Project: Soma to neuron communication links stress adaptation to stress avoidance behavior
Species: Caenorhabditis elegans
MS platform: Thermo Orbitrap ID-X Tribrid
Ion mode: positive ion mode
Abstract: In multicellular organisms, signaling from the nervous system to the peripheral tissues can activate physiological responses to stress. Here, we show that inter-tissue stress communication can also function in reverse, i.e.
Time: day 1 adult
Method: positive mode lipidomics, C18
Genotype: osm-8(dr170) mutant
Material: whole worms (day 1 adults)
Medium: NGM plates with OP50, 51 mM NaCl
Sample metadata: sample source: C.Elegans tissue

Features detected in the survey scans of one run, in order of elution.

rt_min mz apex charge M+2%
21.35 614.484 5.3e5 - -
21.35 480.396 3.4e5 - -
21.35 644.494 3.1e5 - -
21.35 846.791 2.8e5 - -
21.35 672.526 2.5e5 - -
21.35 822.791 1.7e5 1 -
21.35 415.212 1.5e5 - -
21.35 469.393 1.1e5 - -
21.35 717.555 1.0e5 - -
21.35 1008.916 9.8e4 - -
21.35 790.588 9.7e4 - -
21.38 935.804 6.2e5 1 -
21.38 980.888 4.9e5 1 84
21.38 912.837 4.2e5 1 -
21.38 257.168 3.3e5 - -
21.38 385.347 2.9e5 1 -
21.38 383.331 2.5e5 - -
21.38 970.915 1.5e5 - -
21.38 458.311 1.2e5 - -
21.38 884.774 1.1e5 - -
21.38 559.949 1.0e5 - -
21.40 901.841 6.7e5 - -
21.40 702.536 2.7e5 - -
21.40 924.837 2.7e5 1 -
21.40 1040.955 1.7e5 1 -
21.40 497.424 1.4e5 - -
21.40 732.547 1.3e5 - -
21.43 556.442 4.0e5 - -
21.43 600.468 3.1e5 - -
21.43 868.824 2.9e5 - -
21.43 419.316 1.0e5 - -
21.43 408.368 9.7e4 - -
21.45 994.880 2.8e5 1 -
21.45 266.244 2.1e5 - -
21.45 502.316 2.0e5 1 -
21.45 252.228 1.5e5 - -
21.45 339.192 1.1e5 - -
21.48 836.806 6.4e5 1 -
21.48 958.915 6.2e5 1 -
21.51 914.853 1.0e6 1 -
21.51 570.457 6.1e5 - -
21.51 972.931 5.1e5 1 -
21.51 765.578 3.9e5 - -
21.51 494.411 1.8e5 - -
21.51 923.799 1.5e5 1 -
21.51 589.519 1.4e5 - -
21.51 921.900 1.1e5 - -
21.53 279.159 9.4e5 - -
21.53 984.895 9.0e5 1 -
21.53 991.944 7.2e5 1 11
21.53 1042.973 4.0e5 1 -
21.53 751.562 3.5e5 1 -
21.53 999.912 3.4e5 - -
21.53 284.295 3.1e5 1 -
21.53 926.853 2.9e5 1 -
21.53 882.840 2.7e5 - -
21.53 996.894 2.6e5 1 -
21.53 949.820 1.7e5 - -
21.53 940.869 1.7e5 1 -
21.53 912.806 1.5e5 - -
21.53 338.342 1.3e5 - -
21.56 928.869 6.2e5 1 -
21.56 577.555 1.9e5 - -
21.56 882.797 1.7e5 1 -
21.56 289.257 1.4e5 - -
21.58 960.931 1.0e6 1 22
21.58 1017.961 9.4e5 1 -
21.58 937.819 2.8e5 1 -
21.58 571.461 2.1e5 - -
21.58 896.855 1.8e5 - -
21.58 680.480 1.5e5 1 -
21.58 591.571 1.4e5 - -
21.58 806.796 1.3e5 - -
21.61 895.809 1.5e5 1 -
21.61 956.900 1.1e5 - -
21.61 1022.911 1.1e5 1 -
21.61 925.819 9.5e4 1 -
21.63 1030.973 7.5e5 1 27
21.63 464.373 5.1e5 1 -
21.63 998.911 3.5e5 - -
21.63 951.835 2.4e5 1 -
21.63 280.162 1.6e5 - -
21.63 935.917 1.5e5 - -
21.63 1036.926 1.1e5 - -
21.63 877.807 1.1e5 - -
21.66 288.253 7.9e5 - -
21.66 944.900 7.0e5 1 -
21.66 942.885 3.7e5 1 -
21.66 1005.958 3.1e5 1 -
21.66 986.947 2.6e5 1 -
21.66 1000.962 1.5e5 1 -
21.66 957.899 1.4e5 - -
21.66 294.206 1.3e5 - -
21.68 879.857 5.7e5 1 -
21.68 256.263 4.9e5 1 -
21.68 1019.975 2.2e5 1 -
21.68 939.832 1.6e5 1 -
21.71 989.930 9.3e5 - -
21.71 930.884 8.6e5 1 -
21.73 974.946 4.1e5 1 18
21.73 909.824 2.5e5 1 -
21.73 988.962 2.5e5 1 -
21.73 965.851 1.7e5 1 -
21.73 1181.063 1.3e5 1 -
21.76 977.929 4.6e5 - -
21.76 1044.989 2.8e5 1 -
21.76 834.828 1.2e5 - -
21.78 979.866 1.7e5 1 -
21.78 1059.005 1.4e5 - -
21.81 893.872 5.7e5 1 -
21.81 920.896 2.8e5 1 -
21.81 1015.944 2.8e5 - -
21.81 904.832 1.6e5 1 -
21.86 963.915 1.0e6 1 10
21.86 1263.187 2.9e5 1 56
21.86 1028.958 1.9e5 1 -
21.86 967.866 9.9e4 1 -
21.88 1213.082 1.3e5 - -
21.88 1209.095 1.1e5 1 36
21.90 263.269 2.7e5 - -
21.94 1239.099 3.5e5 1 45
21.95 862.858 9.9e4 1 -
21.97 1253.115 1.7e5 1 42
21.98 1016.958 6.3e5 1 -
21.98 920.900 1.5e5 1 19
22.00 1042.974 2.2e5 1 -
22.04 1242.118 1.0e5 1 -
22.05 1005.962 2.2e5 1 11
22.11 1267.131 1.6e5 1 44
22.12 1030.974 5.6e5 1 32
22.12 1059.005 1.8e5 1 -
22.13 1281.146 1.1e5 1 48
22.16 1044.989 4.2e5 1 33
22.16 1073.021 1.3e5 1 36
22.18 948.932 1.0e5 1 28
22.21 1019.977 1.0e5 - -
22.22 1163.052 1.2e5 1 37
22.24 1032.989 1.6e5 1 33
22.36 1073.021 1.0e5 1 35
22.43 1191.083 2.1e5 1 35
22.67 1219.115 1.5e5 1 40
23.96 251.970 9.9e4 - -
24.43 888.801 1.1e5 1 -
24.56 888.801 1.4e5 1 -
24.56 902.818 1.0e5 1 -
24.56 860.770 9.7e4 1 -
25.81 310.235 1.8e5 - -
25.85 488.395 1.2e5 - -
25.98 450.341 1.7e5 - -
26.04 414.270 4.0e5 1 -
26.09 450.358 1.8e5 - -
26.15 449.337 5.4e5 - -
26.20 473.265 1.4e5 - -
26.30 443.334 9.8e4 - -
26.36 281.952 3.5e5 - -
26.36 363.955 3.0e5 - -
26.36 597.011 2.7e5 - -
26.36 284.993 1.7e5 - -
26.36 435.979 1.5e5 - -
26.36 297.989 9.5e4 - -
26.38 280.954 5.7e5 - -
26.38 556.996 5.6e5 - -
26.38 362.957 5.4e5 - -
26.38 271.973 3.8e5 - -
26.38 296.208 3.1e5 - -
26.38 284.972 2.5e5 - -
26.38 344.985 2.4e5 - -
26.38 262.981 2.3e5 - -
26.38 282.950 2.3e5 - -
26.38 444.960 2.0e5 - -
26.38 364.953 2.0e5 - -
26.38 313.163 1.3e5 - -
26.38 517.982 1.3e5 - -
26.38 285.131 1.1e5 - -
26.38 426.988 9.9e4 - -
26.41 292.960 1.4e5 - -
26.41 313.025 9.8e4 - -
26.43 328.927 9.5e4 - -
26.46 306.852 1.4e5 - -
26.48 284.870 1.3e5 - -
26.56 271.115 1.9e5 - -
26.92 353.237 9.7e4 - -
27.30 269.139 1.4e5 - -
28.69 269.138 1.4e5 - -
29.83 269.139 1.5e5 - -
